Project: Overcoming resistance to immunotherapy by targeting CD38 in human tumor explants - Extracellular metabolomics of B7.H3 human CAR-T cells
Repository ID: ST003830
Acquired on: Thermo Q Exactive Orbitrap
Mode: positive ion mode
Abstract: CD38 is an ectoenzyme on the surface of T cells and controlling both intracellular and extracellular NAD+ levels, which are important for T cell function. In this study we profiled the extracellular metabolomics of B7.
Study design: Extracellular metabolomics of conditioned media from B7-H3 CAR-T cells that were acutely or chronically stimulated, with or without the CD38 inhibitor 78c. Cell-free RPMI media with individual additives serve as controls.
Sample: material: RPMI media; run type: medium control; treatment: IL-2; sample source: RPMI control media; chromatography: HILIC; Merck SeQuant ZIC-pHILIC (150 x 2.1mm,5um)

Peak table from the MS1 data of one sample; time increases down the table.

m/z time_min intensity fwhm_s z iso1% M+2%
252.108 9.78 3.5e5 14 - - -
194.085 9.80 1.2e6 44 - - -
224.067 9.80 9.7e5 8 - - -
152.082 9.80 4.2e5 14 - - -
200.056 9.80 3.3e5 17 - - -
320.145 9.80 2.5e5 8 - - -
300.130 9.82 7.1e5 14 - - -
148.012 9.82 6.5e5 13 - - -
855.811 9.82 4.0e5 6 - - -
279.159 9.82 3.4e5 40 - - -
188.092 9.82 2.7e5 38 - - -
381.079 9.82 2.5e5 17 - - -
115.095 9.84 4.1e5 50 - - -
187.144 9.84 3.2e5 76 - - -
192.024 9.86 2.3e6 10 - - -
164.092 9.86 1.7e6 13 - - -
141.066 9.86 6.9e5 16 - - -
317.083 9.86 6.7e5 10 - - -
215.114 9.86 6.5e5 9 - - -
153.071 9.86 6.3e5 12 - - -
118.065 9.86 6.1e5 55 - - -
212.085 9.86 3.8e5 10 - - -
302.135 9.86 3.1e5 13 - - -
100.039 9.86 2.8e5 62 - - -
237.196 9.86 2.5e5 75 - - -
383.041 9.86 2.4e5 9 - - -
214.059 9.88 1.8e6 10 - - -
177.100 9.88 1.1e6 12 - - -
103.058 9.88 7.2e5 10 - - -
170.043 9.88 7.2e5 10 - - -
89.055 9.88 6.8e5 12 - - -
299.036 9.88 6.3e5 12 - - -
269.026 9.88 6.2e5 12 - - -
107.066 9.88 5.8e5 9 - - -
361.059 9.88 4.8e5 10 - - -
262.051 9.88 3.4e5 13 - - -
80.050 9.88 2.5e5 15 - - -
319.161 9.90 2.4e6 14 - - -
115.087 9.90 1.9e6 13 - - -
234.077 9.90 1.3e6 57 - - -
200.103 9.90 1.1e6 14 - - -
131.034 9.90 1.1e6 12 - - -
148.108 9.90 8.4e5 9 - - -
158.154 9.90 6.0e5 141 - - -
160.074 9.90 5.5e5 13 - - -
212.005 9.90 5.5e5 13 - - -
130.098 9.90 5.3e5 10 - - -
133.097 9.90 5.3e5 10 - - -
85.028 9.90 4.6e5 14 - - -
339.065 9.90 3.8e5 10 - - -
950.819 9.90 3.4e5 22 - - -
148.042 9.90 3.2e5 12 - - -
207.998 9.90 2.9e5 8 - - -
172.061 9.90 2.3e5 16 - - -
156.102 9.90 2.3e5 96 - - -
148.056 9.92 2.0e6 5 - - -
364.121 9.92 1.9e6 8 - - -
114.055 9.92 1.4e6 14 - - -
125.071 9.92 9.2e5 113 - - -
70.065 9.92 8.6e5 14 - - -
295.114 9.92 8.1e5 5 - - -
273.108 9.92 5.6e5 14 - - -
387.191 9.92 3.4e5 9 - - -
245.113 9.92 2.7e5 15 - - -
173.104 9.92 2.3e5 51 - - -
321.140 9.94 7.4e5 30 - - -
159.070 9.94 5.9e5 10 - - -
249.145 9.94 4.8e5 14 - - -
226.038 9.94 4.7e5 13 - - -
158.093 9.94 3.9e5 15 - - -
176.114 9.94 3.0e5 10 - - -
332.193 9.96 7.7e5 10 - - -
152.047 9.96 7.1e5 126 - - -
320.164 9.96 3.1e5 13 - - -
246.156 9.98 2.8e5 14 - - -
125.038 9.98 2.5e5 72 - - -
285.119 10.00 1.2e6 13 - - -
294.985 10.00 4.4e5 13 - - -
245.077 10.00 4.0e5 13 - - -
98.060 10.00 2.8e5 15 - - -
901.799 10.00 2.5e5 14 - - -
83.060 10.01 2.5e6 37 - - -
241.130 10.01 2.0e6 15 1 12 -
259.140 10.01 1.9e6 20 1 13 -
273.003 10.01 1.3e6 13 - - -
271.140 10.01 1.2e6 15 1 18 -
356.155 10.01 8.3e5 17 - - -
185.104 10.01 7.5e5 14 - - -
218.114 10.01 6.0e5 10 - - -
333.028 10.01 2.7e5 8 - - -
221.026 10.01 2.5e5 8 - - -
238.092 10.03 1.9e6 14 1 11 -
178.009 10.03 1.7e6 10 - - -
202.071 10.03 1.2e6 13 - - -
157.061 10.03 7.1e5 10 - - -
289.052 10.03 3.2e5 9 - - -
193.983 10.03 2.5e5 12 - - -
174.076 10.03 2.4e5 13 - - -
311.033 10.03 2.4e5 7 - - -
219.134 10.03 2.3e5 13 - - -
177.062 10.05 2.0e6 9 - - -
74.024 10.05 1.8e6 10 - - -
215.018 10.05 1.3e6 9 - - -
139.012 10.05 4.0e5 8 - - -
92.047 10.05 3.4e5 8 - - -
280.102 10.05 3.1e5 53 - - -
272.088 10.05 2.8e5 9 - - -
139.055 10.07 2.8e6 9 - - -
144.982 10.07 9.4e5 99 - - -
168.138 10.07 5.1e5 129 - - -
855.685 10.07 3.3e5 10 - - -
327.076 10.07 2.9e5 13 - - -
845.376 10.07 2.7e5 13 - - -
263.160 10.07 2.4e5 15 - - -
912.667 10.09 3.6e5 10 - - -
172.133 10.11 2.4e6 139 - - -
260.074 10.11 6.0e5 18 - - -
235.129 10.11 4.3e5 9 - - -
191.139 10.11 3.6e5 9 - - -
218.150 10.11 2.6e5 10 - - -
855.812 10.15 2.4e5 12 - - -
263.146 10.17 5.7e5 66 - - -
314.009 10.17 3.7e5 14 - - -
375.086 10.17 3.2e5 9 - - -
600.284 10.17 2.7e5 54 - - -
309.092 10.17 2.6e5 9 - - -
292.103 10.19 2.7e6 14 1 12 -
273.119 10.19 1.8e6 10 1 13 -
166.063 10.19 1.5e6 16 - - -
210.035 10.19 1.3e6 14 - - -
292.027 10.19 8.1e5 15 - - -
287.110 10.19 7.1e5 13 - - -
273.130 10.19 4.6e5 13 - - -
299.135 10.19 4.0e5 12 - - -
301.053 10.19 3.9e5 12 - - -
119.090 10.19 3.9e5 75 - - -
370.004 10.19 3.8e5 17 - - -
332.095 10.19 3.3e5 9 - - -
381.080 10.19 3.1e5 22 - - -
156.084 10.19 2.7e5 10 - - -
271.104 10.19 2.7e5 17 - - -
226.009 10.19 2.6e5 14 - - -
123.040 10.21 1.3e6 77 - - -
335.156 10.21 1.1e6 14 - - -
148.072 10.21 7.2e5 9 - - -
202.180 10.21 4.6e5 147 - - -
166.058 10.21 3.6e5 16 - - -
290.123 10.21 3.4e5 30 - - -
154.044 10.21 2.3e5 98 - - -
188.053 10.23 2.3e6 17 1 7 -
172.072 10.23 1.5e6 13 - - -
232.129 10.23 3.5e5 9 - - -
169.134 10.23 2.4e5 73 - - -
361.102 10.25 7.7e5 14 - - -
122.081 10.25 2.4e5 32 - - -
274.092 10.25 2.3e5 12 - - -
303.178 10.25 2.3e5 9 - - -
270.045 10.27 2.4e6 20 - - -
275.135 10.27 2.0e6 12 1 15 -
298.101 10.27 1.7e6 9 1 10 -
383.085 10.27 8.7e5 12 - - -
190.082 10.27 7.9e5 7 - - -
244.048 10.27 7.6e5 18 - - -
269.048 10.27 7.5e5 17 - - -
339.121 10.27 6.9e5 8 - - -
192.068 10.27 6.6e5 16 - - -
348.022 10.27 4.4e5 20 - - -
424.044 10.27 3.0e5 10 - - -
263.135 10.28 2.0e6 13 1 10 -
175.083 10.28 1.1e6 13 - - -
314.075 10.28 7.2e5 9 - - -
279.155 10.28 3.4e5 24 - - -
377.159 10.28 2.4e5 13 - - -
255.047 10.30 2.9e5 7 - - -
343.162 10.30 2.5e5 12 - - -
166.014 10.32 6.3e5 20 - - -
247.129 10.32 4.5e5 12 - - -
166.055 10.32 3.4e5 20 - - -
259.093 10.32 2.6e5 14 - - -
304.187 10.32 2.3e5 8 - - -
166.065 10.34 1.9e6 13 - - -
166.081 10.34 8.6e5 20 1 19 -
294.130 10.34 5.5e5 28 - - -
156.987 10.34 2.7e5 15 - - -
380.096 10.34 2.4e5 12 - - -
166.079 10.36 1.8e6 23 1 9 -
262.038 10.36 1.4e6 14 - - -
167.068 10.36 1.1e6 21 - - -
166.047 10.36 3.0e5 21 - - -
145.050 10.36 2.7e5 28 - - -
166.088 10.36 2.7e5 16 - - -
366.084 10.36 2.5e5 12 - - -
364.122 10.38 1.6e6 10 1 15 -
360.150 10.38 1.4e6 18 1 13 -
320.035 10.38 5.2e5 13 - - -
146.980 10.38 4.7e5 90 - - -
72.044 10.38 2.7e5 23 - - -
103.039 10.38 2.5e5 25 - - -
88.076 10.40 1.1e6 125 - - -
255.009 10.40 7.6e5 17 - - -
